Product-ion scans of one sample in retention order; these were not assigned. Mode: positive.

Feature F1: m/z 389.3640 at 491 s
85.102: 38, 99.116: 29, 113.132: 139, 141.166: 44, 147.067: 35, 149.024: 999, 150.029: 29, 167.035: 265, 177.089: 23, 197.226: 22, 255.268: 76, 259.195: 23, 279.156: 91, 313.283: 22, 373.323: 21, 387.327: 25, 389.365: 33

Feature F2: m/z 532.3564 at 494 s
137.130: 42, 249.067: 462, 250.071: 79, 289.105: 45, 305.131: 516, 306.131: 61, 345.165: 68, 361.195: 872, 362.198: 203, 401.222: 189, 417.255: 432, 418.257: 107, 457.289: 151, 473.318: 999, 474.322: 440, 495.299: 130, 497.415: 48, 513.352: 160

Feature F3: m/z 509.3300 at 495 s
125.047: 155, 143.104: 230, 167.060: 340, 175.026: 167, 197.062: 201, 243.241: 167, 285.023: 135, 385.952: 284, 418.999: 193, 419.985: 145, 422.986: 230, 453.224: 147, 475.352: 147, 490.054: 207, 491.051: 218, 506.416: 137, 507.363: 445, 509.324: 999

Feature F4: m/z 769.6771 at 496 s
164.981: 74, 179.000: 341, 180.981: 63, 194.996: 146, 195.997: 47, 196.979: 29, 197.009: 54, 198.985: 69, 210.989: 49, 214.982: 35, 228.997: 60, 247.015: 32, 267.090: 35, 281.105: 57, 283.086: 34, 431.180: 77, 449.292: 45, 769.673: 999

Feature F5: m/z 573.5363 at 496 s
123.079: 48, 123.116: 118, 168.102: 59, 173.157: 41, 178.997: 40, 185.128: 39, 293.023: 46, 319.228: 49, 500.446: 219, 501.449: 76, 503.449: 84, 515.330: 63, 555.430: 41, 570.285: 68, 570.378: 41, 571.402: 120, 571.523: 136, 573.533: 999

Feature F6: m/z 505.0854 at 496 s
181.176: 204, 274.206: 154, 291.114: 175, 326.965: 189, 347.179: 168, 384.951: 571, 386.944: 262, 400.982: 884, 401.983: 194, 402.986: 155, 418.995: 866, 419.995: 406, 420.994: 268, 459.314: 294, 489.057: 999, 490.057: 231, 490.439: 178, 491.060: 335

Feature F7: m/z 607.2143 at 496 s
141.108: 235, 147.057: 302, 151.095: 278, 207.035: 275, 207.988: 302, 219.009: 243, 235.113: 227, 309.124: 230, 336.251: 302, 336.753: 222, 367.223: 240, 421.015: 999, 423.005: 299, 431.181: 259, 439.163: 246, 605.109: 780, 605.486: 283, 607.207: 323

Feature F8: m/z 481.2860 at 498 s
135.079: 31, 139.078: 20, 151.113: 22, 167.144: 44, 175.147: 21, 177.121: 32, 181.087: 40, 191.144: 24, 195.137: 794, 196.142: 82, 199.097: 21, 237.147: 26, 255.160: 454, 256.163: 53, 423.347: 999, 424.353: 208, 479.351: 24, 481.283: 717

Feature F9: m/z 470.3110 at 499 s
95.083: 29, 97.102: 33, 104.060: 30, 105.068: 32, 137.044: 30, 151.019: 92, 152.061: 36, 163.146: 30, 167.017: 80, 195.141: 85, 255.157: 38, 284.304: 30, 423.350: 101, 425.344: 34, 450.307: 72, 451.303: 69, 468.404: 999, 470.308: 767

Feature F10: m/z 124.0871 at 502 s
81.071: 40, 124.086: 999

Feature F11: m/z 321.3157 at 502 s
97.070: 965, 111.117: 899, 118.967: 799, 123.117: 999, 125.132: 400, 319.185: 722, 319.268: 822

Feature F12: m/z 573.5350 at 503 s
80.945: 39, 97.119: 39, 99.074: 43, 123.116: 65, 125.078: 46, 165.014: 49, 251.047: 60, 263.086: 36, 263.236: 36, 431.271: 36, 434.397: 57, 475.297: 41, 500.444: 125, 501.456: 101, 502.451: 152, 571.399: 205, 571.516: 82, 573.534: 999

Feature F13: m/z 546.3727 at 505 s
121.002: 50, 125.084: 43, 187.045: 54, 194.028: 43, 253.181: 48, 263.083: 187, 319.149: 253, 320.148: 93, 375.209: 558, 376.212: 187, 431.271: 282, 432.268: 65, 487.332: 999, 488.335: 341, 489.340: 118, 509.307: 175, 543.365: 47, 544.377: 49

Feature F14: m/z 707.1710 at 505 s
223.061: 44, 281.051: 22, 285.012: 23, 287.011: 22, 298.082: 27, 301.061: 19, 355.071: 55, 356.073: 23, 357.066: 29, 371.107: 41, 372.108: 43, 373.102: 68, 374.106: 19, 431.089: 31, 446.125: 28, 447.120: 31, 448.117: 22, 707.171: 999

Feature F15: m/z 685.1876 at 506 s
223.064: 516, 266.998: 296, 281.051: 199, 285.007: 257, 297.081: 253, 299.065: 299, 341.022: 164, 355.069: 876, 356.073: 275, 359.028: 354, 371.101: 999, 372.106: 221, 373.107: 233, 429.089: 808, 430.090: 301, 445.119: 639, 446.128: 313, 447.123: 207

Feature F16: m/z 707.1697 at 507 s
223.066: 41, 224.063: 38, 225.064: 39, 285.008: 45, 286.012: 45, 297.079: 49, 301.060: 38, 355.070: 80, 357.072: 47, 371.102: 39, 372.104: 39, 373.102: 47, 429.097: 41, 431.092: 33, 446.111: 49, 447.121: 45, 705.496: 38, 707.167: 999

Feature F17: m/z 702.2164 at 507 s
223.065: 459, 225.041: 130, 267.003: 176, 281.053: 320, 297.080: 230, 299.061: 334, 355.069: 748, 356.073: 307, 357.066: 249, 359.027: 127, 371.100: 999, 372.102: 375, 373.098: 136, 429.090: 354, 430.085: 175, 445.123: 765, 446.132: 186, 447.117: 176

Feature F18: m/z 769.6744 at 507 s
164.984: 65, 179.001: 193, 179.998: 45, 180.980: 76, 181.979: 26, 194.996: 153, 195.993: 66, 196.973: 28, 197.014: 100, 213.007: 41, 214.988: 52, 217.003: 27, 229.001: 74, 281.106: 40, 435.282: 35, 767.135: 31, 768.142: 44, 769.674: 999

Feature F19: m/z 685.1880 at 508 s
203.031: 332, 223.061: 396, 239.100: 352, 267.000: 566, 281.050: 380, 282.059: 566, 308.134: 376, 321.241: 412, 335.216: 469, 343.013: 332, 355.072: 999, 359.033: 764, 371.099: 659, 373.100: 360, 445.123: 501, 446.118: 360, 447.138: 421, 629.375: 372

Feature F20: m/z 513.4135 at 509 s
109.093: 50, 109.106: 56, 183.104: 44, 204.185: 40, 268.256: 44, 273.191: 44, 301.170: 43, 413.269: 49, 457.275: 45, 465.391: 38, 471.345: 37, 473.264: 39, 493.257: 46, 510.323: 45, 511.336: 90, 511.382: 83, 511.427: 38, 513.413: 999

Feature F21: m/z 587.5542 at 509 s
97.096: 49, 123.113: 79, 163.076: 50, 253.150: 54, 260.249: 58, 283.149: 64, 337.178: 56, 441.319: 58, 448.420: 90, 449.408: 59, 450.439: 101, 514.465: 222, 515.464: 70, 525.414: 94, 569.342: 56, 585.378: 56, 585.524: 56, 587.551: 999

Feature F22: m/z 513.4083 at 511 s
98.101: 344, 119.014: 316, 129.053: 316, 180.142: 335, 215.134: 339, 255.208: 393, 261.146: 316, 283.210: 326, 291.264: 416, 308.341: 339, 329.176: 873, 374.265: 357, 401.230: 524, 453.396: 344, 459.296: 330, 497.386: 366, 511.348: 999, 513.409: 846

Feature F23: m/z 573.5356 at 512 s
120.998: 54, 123.123: 63, 124.121: 62, 149.057: 57, 205.050: 63, 289.094: 53, 342.307: 71, 401.223: 82, 434.405: 81, 457.288: 196, 458.292: 81, 500.442: 170, 501.465: 73, 502.468: 237, 513.323: 74, 513.357: 119, 571.456: 73, 573.532: 999

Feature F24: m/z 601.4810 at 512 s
97.068: 109, 180.981: 175, 194.992: 196, 198.860: 133, 215.129: 115, 228.995: 112, 249.077: 107, 267.095: 208, 283.087: 112, 499.417: 143, 525.412: 122, 528.477: 140, 585.372: 113, 598.360: 146, 599.448: 309, 599.513: 133, 599.555: 212, 601.485: 999

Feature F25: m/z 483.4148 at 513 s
88.037: 64, 165.071: 74, 184.205: 464, 185.082: 64, 210.184: 80, 210.203: 64, 228.183: 93, 256.221: 69, 257.215: 89, 296.999: 70, 302.058: 75, 329.176: 211, 431.450: 79, 441.288: 223, 442.308: 217, 481.288: 74, 481.371: 159, 483.412: 999

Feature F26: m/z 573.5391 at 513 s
123.117: 103, 156.115: 43, 177.094: 56, 181.154: 50, 194.114: 55, 229.000: 44, 294.244: 45, 338.282: 45, 434.394: 103, 436.400: 58, 473.405: 46, 500.445: 220, 501.450: 54, 502.464: 166, 503.461: 70, 571.430: 44, 571.474: 57, 573.534: 999

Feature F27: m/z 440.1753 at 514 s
109.098: 18, 151.143: 17, 155.116: 17, 165.976: 30, 166.982: 33, 167.993: 98, 198.944: 23, 199.965: 555, 201.962: 84, 207.209: 18, 224.210: 16, 235.165: 19, 253.975: 111, 271.986: 43, 310.304: 15, 405.377: 15, 438.335: 28, 440.173: 999

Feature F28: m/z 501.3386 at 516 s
85.105: 414, 117.094: 410, 120.999: 488, 127.145: 746, 169.189: 414, 172.015: 400, 177.017: 483, 178.051: 447, 197.237: 419, 244.150: 414, 255.275: 502, 263.165: 750, 263.241: 543, 273.196: 447, 291.205: 553, 313.317: 999, 322.259: 488, 445.295: 442

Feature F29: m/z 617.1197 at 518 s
224.063: 32, 227.045: 39, 251.045: 33, 268.977: 30, 281.048: 75, 283.044: 70, 298.083: 34, 299.078: 60, 301.070: 34, 356.063: 43, 357.071: 45, 365.213: 32, 372.094: 29, 582.118: 32, 614.408: 31, 615.154: 33, 615.560: 40, 617.119: 999

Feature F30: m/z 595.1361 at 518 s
207.031: 197, 223.066: 375, 224.066: 97, 225.043: 209, 266.995: 130, 281.050: 595, 282.049: 186, 283.048: 109, 285.005: 147, 297.082: 819, 298.081: 255, 299.059: 951, 301.058: 165, 355.071: 999, 356.068: 291, 357.072: 106, 371.101: 286, 373.083: 124

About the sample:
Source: Homo sapiens
Mass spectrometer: maXis
Extract: methanol-water (4:1)
Material: saliva
Method: C18 reverse phase, ESI positive, maXis
Clinical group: healthy, caries free
Dentition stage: Mixed
Data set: Children Saliva
Tags: Saliva Childhood Caries Health
